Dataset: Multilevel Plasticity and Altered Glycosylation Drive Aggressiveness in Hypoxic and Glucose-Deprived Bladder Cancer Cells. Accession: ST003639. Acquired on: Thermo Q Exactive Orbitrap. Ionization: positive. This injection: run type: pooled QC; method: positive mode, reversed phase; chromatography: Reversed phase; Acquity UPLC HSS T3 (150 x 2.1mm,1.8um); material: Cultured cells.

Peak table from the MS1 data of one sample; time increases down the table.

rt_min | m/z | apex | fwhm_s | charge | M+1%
0.67 | 142.0349 | 2.3e5 | 7 | - | -
0.67 | 215.9932 | 2.3e5 | 7 | - | -
0.67 | 89.1079 | 2.2e5 | 7 | - | -
0.67 | 190.9792 | 2.0e5 | 5 | - | -
0.67 | 223.9886 | 1.9e5 | 5 | - | -
0.67 | 105.0037 | 1.5e5 | 5 | - | -
0.67 | 86.9933 | 1.4e5 | 5 | - | -
0.67 | 118.0351 | 1.4e5 | 7 | - | -
0.67 | 192.9763 | 1.3e5 | 5 | - | -
0.67 | 105.9633 | 1.2e5 | 5 | - | -
0.67 | 167.9633 | 1.2e5 | 5 | - | -
0.67 | 74.5313 | 1.2e5 | 8 | - | -
0.67 | 141.0508 | 1.2e5 | 5 | - | -
0.67 | 121.9581 | 1.1e5 | 5 | - | -
0.67 | 194.9749 | 1.1e5 | 5 | - | -
0.67 | 170.0923 | 1.0e5 | 7 | - | -
0.67 | 123.9549 | 7.4e4 | 5 | - | -
0.67 | 139.0206 | 6.4e4 | 8 | - | -
0.67 | 101.0795 | 5.3e4 | 27 | - | -
0.71 | 196.9612 | 2.6e5 | 5 | - | -
0.71 | 110.0716 | 1.8e5 | 4 | - | -
0.71 | 173.0783 | 1.1e5 | 5 | - | -
0.73 | 169.0946 | 2.5e5 | 5 | - | -
0.73 | 171.0990 | 2.4e5 | 7 | - | -
0.73 | 139.0730 | 2.3e5 | 7 | - | -
0.73 | 111.0532 | 2.2e5 | 7 | - | -
0.73 | 125.0210 | 2.2e5 | 5 | - | -
0.73 | 183.0627 | 1.8e5 | 7 | - | -
0.73 | 143.0680 | 1.3e5 | 7 | - | -
0.73 | 320.8677 | 1.2e5 | 5 | - | -
0.73 | 215.1252 | 1.2e5 | 5 | - | -
0.73 | 271.1875 | 1.1e5 | 7 | - | -
0.73 | 178.0586 | 1.0e5 | 5 | - | -
0.73 | 309.2032 | 1.0e5 | 5 | - | -
0.73 | 273.1668 | 1.0e5 | 34 | - | -
0.73 | 533.4535 | 7.9e4 | 5 | - | -
0.76 | 257.0418 | 1.9e5 | 5 | - | -
0.76 | 209.1146 | 1.8e5 | 5 | - | -
0.76 | 237.1458 | 1.7e5 | 7 | - | -
0.76 | 197.1008 | 1.7e5 | 5 | - | -
0.76 | 150.0890 | 1.5e5 | 7 | - | -
0.76 | 195.1000 | 9.9e4 | 17 | - | -
0.80 | 104.1120 | 2.8e5 | 5 | - | -
0.80 | 104.1182 | 2.6e5 | 4 | - | -
0.80 | 104.1024 | 2.5e5 | 8 | - | -
0.80 | 104.1133 | 2.1e5 | 5 | - | -
0.80 | 196.8777 | 1.8e5 | 8 | - | -
0.80 | 124.9376 | 8.2e4 | 6 | - | -
0.82 | 158.9219 | 2.5e5 | 6 | - | -
0.82 | 113.0001 | 1.9e5 | 9 | - | -
0.82 | 262.9065 | 1.9e5 | 5 | - | -
0.82 | 129.0660 | 1.8e5 | 8 | - | -
0.82 | 300.8529 | 1.6e5 | 6 | - | -
0.82 | 284.8789 | 1.4e5 | 8 | - | -
0.82 | 82.0658 | 8.2e4 | 22 | - | -
0.84 | 173.0420 | 2.6e5 | 5 | - | -
0.84 | 262.8970 | 2.4e5 | 9 | - | -
0.84 | 104.0958 | 2.4e5 | 5 | - | -
0.84 | 326.0041 | 1.6e5 | 6 | - | -
0.84 | 104.1004 | 1.5e5 | 9 | - | -
0.84 | 158.9124 | 1.4e5 | 12 | - | -
0.84 | 278.8710 | 1.3e5 | 8 | - | -
0.84 | 304.0222 | 1.2e5 | 8 | - | -
0.84 | 141.0367 | 9.0e4 | 97 | - | -
0.84 | 140.0106 | 8.7e4 | 9 | - | -
0.84 | 300.8434 | 6.1e4 | 8 | - | -
0.87 | 104.0711 | 2.2e5 | 12 | - | -
0.87 | 325.0427 | 2.0e5 | 5 | - | -
0.87 | 144.1018 | 2.0e5 | 8 | - | -
0.87 | 347.0246 | 1.9e5 | 5 | - | -
0.87 | 170.1174 | 1.4e5 | 10 | - | -
0.87 | 97.0289 | 1.1e5 | 9 | - | -
0.87 | 137.0274 | 7.6e4 | 6 | - | -
0.87 | 140.1149 | 6.8e4 | 43 | - | -
0.87 | 155.1428 | 6.0e4 | 9 | - | -
0.89 | 322.0766 | 2.2e5 | 5 | - | -
0.89 | 137.0034 | 2.0e5 | 5 | - | -
0.89 | 173.0784 | 1.9e5 | 9 | - | -
0.89 | 178.1225 | 1.6e5 | 484 | - | -
0.89 | 116.0371 | 9.3e4 | 10 | - | -
0.89 | 83.0610 | 8.6e4 | 13 | - | -
0.89 | 207.1743 | 7.9e4 | 142 | - | -
0.89 | 179.0717 | 5.8e4 | 13 | - | -
0.89 | 105.0338 | 4.9e4 | 16 | - | -
0.91 | 128.1435 | 2.7e5 | 6 | - | -
0.91 | 136.1120 | 2.7e5 | 10 | - | -
0.91 | 217.1043 | 2.7e5 | 9 | - | -
0.91 | 149.1324 | 8.8e4 | 227 | - | -
0.91 | 195.1742 | 8.7e4 | 423 | - | -
0.91 | 139.0194 | 6.0e4 | 13 | - | -
0.91 | 247.2053 | 4.9e4 | 8 | - | -
0.93 | 262.8876 | 2.7e5 | 6 | - | -
0.93 | 218.9746 | 2.5e5 | 10 | - | -
0.93 | 229.9065 | 1.5e5 | 10 | - | -
0.93 | 278.8616 | 1.5e5 | 10 | - | -
0.93 | 177.9482 | 1.3e5 | 13 | - | -
0.93 | 291.8970 | 1.2e5 | 9 | - | -
0.93 | 195.1227 | 1.1e5 | 10 | - | -
0.93 | 163.9558 | 1.0e5 | 9 | - | -
0.93 | 275.9250 | 8.4e4 | 7 | - | -
0.93 | 170.9609 | 7.4e4 | 16 | - | -
0.93 | 202.9970 | 7.0e4 | 8 | - | -
0.95 | 234.9470 | 2.6e5 | 14 | - | -
0.95 | 171.9593 | 1.8e5 | 18 | - | -
0.95 | 156.9839 | 1.4e5 | 12 | - | -
0.95 | 177.1636 | 1.3e5 | 336 | - | -
0.95 | 97.0653 | 1.2e5 | 268 | - | -
0.95 | 195.9587 | 1.2e5 | 14 | - | -
0.95 | 313.8789 | 1.1e5 | 9 | - | -
0.95 | 141.0063 | 1.1e5 | 21 | - | -
0.95 | 291.9065 | 1.0e5 | 9 | - | -
0.95 | 141.1272 | 6.6e4 | 82 | - | -
0.97 | 192.9330 | 1.8e5 | 24 | - | -
0.97 | 174.0341 | 1.6e5 | 10 | - | -
0.97 | 121.0285 | 1.5e5 | 10 | - | -
0.97 | 99.0136 | 1.2e5 | 5 | - | -
0.97 | 173.9565 | 1.2e5 | 17 | - | -
0.97 | 117.9548 | 1.1e5 | 13 | - | -
0.97 | 169.0057 | 1.0e5 | 9 | - | -
0.97 | 125.0390 | 8.8e4 | 12 | - | -
0.97 | 233.9593 | 8.5e4 | 14 | - | -
0.97 | 133.9680 | 6.9e4 | 12 | - | -
0.97 | 190.9896 | 6.5e4 | 7 | - | -
0.97 | 170.0963 | 6.4e4 | 36 | - | -
0.97 | 275.9339 | 5.5e4 | 8 | - | -
0.97 | 130.0434 | 5.4e4 | 25 | - | -
0.97 | 114.0403 | 5.4e4 | 5 | - | -
0.97 | 209.1535 | 4.6e4 | 18 | - | -
1.00 | 115.9577 | 2.7e5 | 16 | - | -
1.00 | 195.9681 | 2.4e5 | 21 | - | -
1.00 | 145.9898 | 2.1e5 | 13 | - | -
1.00 | 218.9840 | 1.9e5 | 14 | - | -
1.00 | 211.9404 | 1.6e5 | 24 | - | -
1.00 | 136.0345 | 1.0e5 | 11 | - | -
1.00 | 126.9825 | 9.5e4 | 12 | - | -
1.00 | 203.0064 | 9.5e4 | 13 | - | -
1.00 | 116.0290 | 9.2e4 | 13 | - | -
1.00 | 171.0987 | 8.8e4 | 18 | - | -
1.00 | 148.9434 | 8.7e4 | 22 | - | -
1.00 | 218.0503 | 7.2e4 | 18 | - | -
1.00 | 115.9635 | 6.7e4 | 7 | - | -
1.00 | 143.0036 | 6.2e4 | 8 | - | -
1.00 | 133.0076 | 6.1e4 | 7 | - | -
1.00 | 111.0395 | 5.1e4 | 8 | - | -
1.00 | 209.1145 | 4.2e4 | 5 | - | -
1.02 | 153.9932 | 1.7e5 | 12 | - | -
1.02 | 104.9637 | 1.3e5 | 18 | - | -
1.02 | 199.1300 | 1.0e5 | 22 | - | -
1.02 | 86.0263 | 7.6e4 | 12 | - | -
1.02 | 215.9023 | 6.1e4 | 8 | - | -
1.02 | 191.9345 | 5.4e4 | 12 | - | -
1.02 | 99.5128 | 4.8e4 | 8 | - | -
1.04 | 130.9330 | 2.8e5 | 26 | - | -
1.04 | 94.0456 | 1.8e5 | 12 | - | -
1.04 | 109.5219 | 1.8e5 | 12 | - | -
1.04 | 135.9804 | 1.2e5 | 9 | - | -
1.04 | 110.5221 | 9.9e4 | 11 | - | -
1.04 | 299.9047 | 5.9e4 | 14 | - | -
1.06 | 99.0142 | 2.2e5 | 8 | - | -
1.06 | 93.0132 | 1.5e5 | 22 | - | -
1.06 | 132.9300 | 1.3e5 | 27 | - | -
1.06 | 90.0090 | 8.0e4 | 11 | - | -
1.06 | 87.0046 | 7.7e4 | 13 | - | -
1.06 | 117.9907 | 7.6e4 | 18 | - | -
1.06 | 197.0007 | 7.0e4 | 11 | - | -
1.08 | 173.9847 | 1.5e5 | 30 | - | -
1.08 | 136.0641 | 1.5e5 | 36 | - | -
1.08 | 152.9948 | 1.2e5 | 12 | - | -
1.08 | 115.9642 | 1.0e5 | 9 | - | -
1.08 | 136.0288 | 9.2e4 | 141 | - | -
1.08 | 88.5097 | 8.3e4 | 11 | - | -
1.08 | 77.9994 | 7.4e4 | 9 | - | -
1.08 | 136.0118 | 7.0e4 | 22 | - | -
1.08 | 124.0413 | 6.1e4 | 8 | - | -
1.08 | 103.0168 | 5.8e4 | 12 | - | -
1.08 | 261.8873 | 5.4e4 | 12 | - | -
1.10 | 122.0195 | 2.4e5 | 118 | - | -
1.10 | 162.9925 | 1.6e5 | 16 | - | -
1.10 | 136.0160 | 1.6e5 | 33 | - | -
1.10 | 186.0085 | 1.4e5 | 11 | - | -
1.10 | 299.9141 | 7.2e4 | 16 | - | -
1.10 | 199.9752 | 6.7e4 | 11 | - | -
1.10 | 147.0344 | 5.9e4 | 14 | - | -
1.10 | 112.9786 | 5.6e4 | 9 | - | -
1.10 | 158.9977 | 5.3e4 | 5 | - | -
1.10 | 183.0626 | 5.3e4 | 9 | - | -
1.10 | 233.0206 | 4.6e4 | 12 | - | -
1.10 | 143.0677 | 4.6e4 | 11 | - | -
1.13 | 224.9481 | 2.4e5 | 13 | - | -
1.13 | 151.9373 | 1.9e5 | 22 | - | -
1.13 | 136.9310 | 1.6e5 | 27 | - | -
1.13 | 129.9513 | 1.4e5 | 16 | - | -
1.13 | 129.9346 | 1.0e5 | 24 | - | -
1.13 | 113.9583 | 8.6e4 | 51 | - | -
1.13 | 224.9389 | 7.8e4 | 21 | - | -
1.13 | 114.9613 | 5.9e4 | 12 | - | -
1.13 | 210.9435 | 5.5e4 | 16 | - | -
1.13 | 222.9594 | 4.8e4 | 9 | - | -
1.13 | 281.1650 | 4.6e4 | 17 | - | -
1.15 | 317.1145 | 2.4e5 | 20 | - | -
1.15 | 221.1534 | 1.7e5 | 118 | - | -
1.15 | 146.1652 | 1.1e5 | 25 | - | -
1.15 | 170.9813 | 1.0e5 | 22 | - | -
1.15 | 257.0418 | 8.5e4 | 18 | - | -
1.15 | 188.1756 | 8.3e4 | 13 | - | -
1.15 | 177.1464 | 6.9e4 | 20 | - | -
1.15 | 203.2230 | 6.2e4 | 7 | - | -
1.15 | 265.0226 | 5.9e4 | 5 | - | -
1.17 | 154.9416 | 2.0e5 | 21 | - | -
1.17 | 215.1251 | 9.8e4 | 22 | - | -
1.17 | 141.9643 | 9.7e4 | 14 | - | -
1.17 | 166.9430 | 6.8e4 | 8 | - | -
1.17 | 119.9880 | 6.3e4 | 9 | - | -
1.17 | 190.9870 | 6.2e4 | 8 | - | -
1.17 | 131.1179 | 5.5e4 | 8 | - | -
1.17 | 237.1457 | 5.4e4 | 14 | - | -
1.17 | 195.1379 | 5.4e4 | 17 | - | -
1.19 | 210.9326 | 2.8e5 | 12 | - | -
1.19 | 186.9925 | 2.4e5 | 41 | - | -
1.19 | 131.9699 | 1.2e5 | 48 | - | -
1.19 | 252.9793 | 7.8e4 | 11 | - | -
1.19 | 187.9166 | 6.4e4 | 8 | - | -
1.19 | 142.0347 | 5.2e4 | 16 | - | -
1.21 | 177.1273 | 1.7e5 | 118 | - | -
1.21 | 176.9716 | 1.3e5 | 41 | - | -
1.21 | 93.0704 | 1.0e5 | 150 | - | -
1.21 | 215.1641 | 7.9e4 | 92 | - | -
1.21 | 75.0811 | 7.7e4 | 14 | - | -
1.21 | 181.0286 | 6.2e4 | 13 | - | -
1.21 | 197.1535 | 5.7e4 | 26 | - | -
1.24 | 233.0105 | 2.8e5 | 29 | - | -
1.24 | 143.1065 | 2.6e5 | 181 | - | -
1.24 | 135.9454 | 2.4e5 | 9 | - | -
1.24 | 127.0755 | 2.2e5 | 218 | - | -
1.24 | 89.9404 | 2.1e5 | 25 | - | -
1.24 | 111.1171 | 1.9e5 | 288 | - | -
1.24 | 97.0081 | 1.9e5 | 9 | - | -
1.24 | 149.9610 | 1.8e5 | 12 | - | -
1.24 | 117.9460 | 1.8e5 | 9 | - | -
1.24 | 105.9352 | 1.5e5 | 14 | - | -
1.24 | 145.9661 | 1.4e5 | 43 | - | -
1.24 | 157.9738 | 1.2e5 | 46 | - | -
1.24 | 99.0445 | 1.2e5 | 68 | - | -
1.24 | 294.8625 | 1.2e5 | 11 | - | -
1.24 | 89.0603 | 1.2e5 | 65 | - | -
1.24 | 112.0065 | 1.1e5 | 218 | - | -
1.24 | 116.9862 | 1.1e5 | 48 | - | -
1.24 | 130.0167 | 1.1e5 | 68 | - | -
1.24 | 223.0635 | 1.0e5 | 39 | - | -
1.24 | 275.8886 | 9.7e4 | 48 | - | -
1.24 | 98.9758 | 9.1e4 | 72 | - | -
1.24 | 297.0820 | 9.1e4 | 29 | - | -
1.24 | 117.9350 | 7.9e4 | 5 | - | -
1.24 | 88.0237 | 7.8e4 | 30 | - | -
1.24 | 121.0077 | 7.7e4 | 18 | - | -
1.24 | 120.9809 | 7.7e4 | 34 | - | -
1.24 | 219.1126 | 6.9e4 | 60 | - | -
1.24 | 219.8976 | 6.5e4 | 8 | - | -
1.24 | 163.9765 | 6.2e4 | 21 | - | -
1.24 | 169.9897 | 6.1e4 | 9 | - | -
1.24 | 249.1846 | 5.4e4 | 17 | - | -
1.26 | 90.9482 | 2.6e5 | 30 | - | -
1.26 | 118.9428 | 2.5e5 | 9 | - | -
1.26 | 145.1222 | 2.2e5 | 37 | - | -
1.26 | 199.1692 | 1.9e5 | 105 | - | -
1.26 | 113.0964 | 1.4e5 | 78 | - | -
1.26 | 83.0498 | 1.2e5 | 65 | - | -
1.26 | 222.0183 | 1.2e5 | 46 | - | -
1.26 | 78.9977 | 1.1e5 | 14 | - | -
1.26 | 117.0912 | 1.0e5 | 55 | - | -
1.26 | 115.1120 | 9.3e4 | 43 | - | -
1.26 | 136.9531 | 9.1e4 | 7 | - | -
1.26 | 445.1196 | 8.6e4 | 100 | - | -
1.26 | 106.9430 | 8.0e4 | 14 | - | -
1.26 | 105.0036 | 7.4e4 | 7 | - | -
1.26 | 156.9744 | 7.2e4 | 12 | - | -
1.26 | 219.0313 | 7.1e4 | 8 | - | -
1.26 | 162.0549 | 6.6e4 | 31 | - | -
1.26 | 105.9555 | 6.2e4 | 7 | - | -
1.28 | 318.1191 | 2.6e5 | 9 | - | -
1.28 | 156.0768 | 2.2e5 | 6 | - | -
1.28 | 129.0910 | 2.0e5 | 192 | - | -
1.28 | 146.9964 | 1.9e5 | 9 | - | -
1.28 | 85.0654 | 1.8e5 | 76 | - | -
1.28 | 371.1009 | 1.7e5 | 35 | - | -
1.28 | 135.1169 | 1.3e5 | 401 | - | -
1.28 | 97.0289 | 1.2e5 | 16 | - | -
1.28 | 271.2628 | 1.1e5 | 43 | - | -
1.28 | 129.1274 | 9.9e4 | 61 | - | -
1.28 | 91.0548 | 9.1e4 | 106 | - | -
1.28 | 83.0861 | 9.0e4 | 88 | - | -
1.28 | 122.0683 | 8.9e4 | 69 | - | -
1.28 | 167.1429 | 7.0e4 | 110 | - | -
1.28 | 107.0706 | 7.0e4 | 59 | - | -
1.28 | 155.1429 | 6.1e4 | 18 | - | -
1.30 | 322.0766 | 2.4e5 | 5 | - | -
1.30 | 156.0235 | 1.8e5 | 4 | - | -
1.30 | 202.9874 | 1.7e5 | 6 | - | -
1.30 | 108.0447 | 1.2e5 | 91 | - | -
1.30 | 149.9527 | 8.9e4 | 335 | - | -
1.30 | 129.0547 | 7.6e4 | 73 | - | -
1.32 | 154.9774 | 8.6e4 | 59 | - | -
1.32 | 146.0391 | 7.5e4 | 5 | - | -
1.34 | 87.0046 | 9.5e4 | 80 | - | -
1.37 | 156.9660 | 9.6e4 | 47 | - | -
1.39 | 136.0047 | 9.2e4 | 26 | - | -
1.39 | 113.9512 | 6.5e4 | 7 | - | -
1.39 | 200.9721 | 5.5e4 | 30 | - | -
1.39 | 164.1150 | 5.2e4 | 5 | - | -
1.41 | 148.0183 | 1.5e5 | 139 | - | -
1.41 | 208.9436 | 1.4e5 | 56 | - | -
1.41 | 294.8625 | 7.8e4 | 18 | - | -
1.41 | 160.9723 | 5.6e4 | 30 | - | -
1.43 | 141.0909 | 1.7e5 | 264 | - | -
1.43 | 185.1536 | 9.3e4 | 344 | - | -
1.43 | 90.0085 | 8.9e4 | 26 | - | -
1.43 | 462.1461 | 7.1e4 | 103 | - | -
1.43 | 223.9192 | 6.1e4 | 24 | - | -
1.43 | 188.1757 | 5.4e4 | 14 | - | -
1.45 | 99.0141 | 2.4e5 | 14 | - | -
1.45 | 232.0264 | 1.5e5 | 7 | - | -
1.45 | 216.0543 | 1.1e5 | 8 | - | -
1.45 | 169.9897 | 6.4e4 | 20 | - | -
1.45 | 124.0186 | 5.7e4 | 22 | - | -
1.45 | 161.0388 | 4.8e4 | 8 | - | -
1.47 | 213.9795 | 2.0e5 | 9 | - | -
1.47 | 112.9562 | 1.9e5 | 86 | - | -
1.47 | 369.0123 | 1.4e5 | 5 | - | -
1.47 | 198.0073 | 1.0e5 | 5 | - | -
1.47 | 113.9697 | 9.4e4 | 65 | - | -
1.47 | 100.0842 | 5.6e4 | 16 | - | -
1.47 | 97.1017 | 5.6e4 | 29 | - | -
1.50 | 129.0201 | 9.2e4 | 100 | - | -
1.50 | 226.9542 | 6.5e4 | 24 | - | -
1.50 | 250.0131 | 5.6e4 | 18 | - | -
1.52 | 179.1178 | 1.4e5 | 14 | - | -
1.52 | 90.0919 | 7.3e4 | 63 | - | -
1.52 | 138.0279 | 7.0e4 | 55 | - | -
1.52 | 195.1378 | 5.3e4 | 25 | - | -
1.54 | 218.1386 | 2.8e5 | 5 | - | -
1.54 | 121.0289 | 1.8e5 | 128 | - | -
1.54 | 131.9670 | 1.2e5 | 52 | - | -
1.54 | 113.9597 | 1.2e5 | 50 | - | -
1.56 | 177.1023 | 1.1e5 | 8 | - | -
1.56 | 237.9082 | 7.9e4 | 38 | - | -
1.56 | 258.8860 | 7.9e4 | 56 | - | -
1.56 | 218.9748 | 5.3e4 | 26 | - | -
1.56 | 261.8874 | 5.1e4 | 26 | - | -
1.56 | 310.1756 | 4.9e4 | 5 | - | -
1.58 | 153.1273 | 2.0e5 | 398 | - | -
1.58 | 275.8995 | 8.9e4 | 79 | - | -
1.58 | 178.9458 | 8.0e4 | 101 | - | -
1.58 | 109.0764 | 6.7e4 | 64 | - | -
1.58 | 98.5156 | 6.0e4 | 9 | - | -
1.58 | 156.1382 | 4.8e4 | 14 | - | -
1.58 | 149.0294 | 4.7e4 | 8 | - | -
1.61 | 81.0176 | 1.6e5 | 95 | - | -
1.61 | 164.1070 | 1.0e5 | 12 | - | -
1.61 | 177.0911 | 7.4e4 | 199 | - | -
1.61 | 109.0110 | 5.6e4 | 34 | - | -
1.61 | 158.0123 | 4.9e4 | 16 | - | -
1.63 | 173.0784 | 1.9e5 | 9 | - | -
1.63 | 193.0652 | 1.7e5 | 196 | - | -
1.63 | 151.0964 | 1.0e5 | 14 | - | -
1.63 | 109.0224 | 9.8e4 | 5 | - | -
1.63 | 141.9644 | 9.5e4 | 12 | - | -
1.63 | 111.0098 | 9.2e4 | 257 | - | -
1.63 | 207.9853 | 5.0e4 | 10 | - | -
1.63 | 164.1150 | 4.9e4 | 8 | - | -
1.63 | 120.0588 | 4.4e4 | 13 | - | -
1.65 | 100.0248 | 1.9e5 | 97 | - | -
1.65 | 217.0382 | 1.7e5 | 362 | - | -
1.65 | 176.0318 | 1.3e5 | 11 | - | -
1.67 | 219.8976 | 8.6e4 | 57 | - | -
1.67 | 193.1586 | 7.8e4 | 68 | - | -
1.67 | 195.9244 | 5.2e4 | 34 | - | -
1.69 | 113.9598 | 1.4e5 | 33 | - | -
1.69 | 169.9976 | 1.2e5 | 79 | - | -
1.69 | 141.9527 | 6.9e4 | 39 | - | -
1.69 | 98.5155 | 6.4e4 | 18 | - | -
1.69 | 249.1846 | 5.9e4 | 37 | - | -
1.69 | 130.0433 | 5.7e4 | 16 | - | -
1.69 | 184.9856 | 5.6e4 | 18 | - | -
1.69 | 167.9819 | 5.5e4 | 22 | - | -
1.69 | 138.0911 | 5.2e4 | 34 | - | -
1.71 | 263.0693 | 2.8e5 | 4 | - | -
1.71 | 136.0386 | 1.0e5 | 13 | - | -
1.71 | 113.9771 | 8.2e4 | 13 | - | -
1.71 | 113.9512 | 8.0e4 | 20 | - | -
1.71 | 172.0184 | 7.1e4 | 166 | - | -
1.71 | 197.1536 | 6.7e4 | 61 | - | -
1.71 | 203.0588 | 5.4e4 | 35 | - | -
1.71 | 209.1534 | 5.0e4 | 9 | - | -
1.71 | 281.1649 | 4.8e4 | 25 | - | -
1.74 | 149.0597 | 2.8e5 | 5 | - | -
1.74 | 209.0919 | 2.6e5 | 5 | - | -
1.74 | 107.0495 | 2.2e5 | 8 | - | -
1.74 | 183.1379 | 6.3e4 | 24 | - | -
1.74 | 235.2052 | 4.3e4 | 10 | - | -
1.76 | 113.9705 | 1.1e5 | 29 | - | -
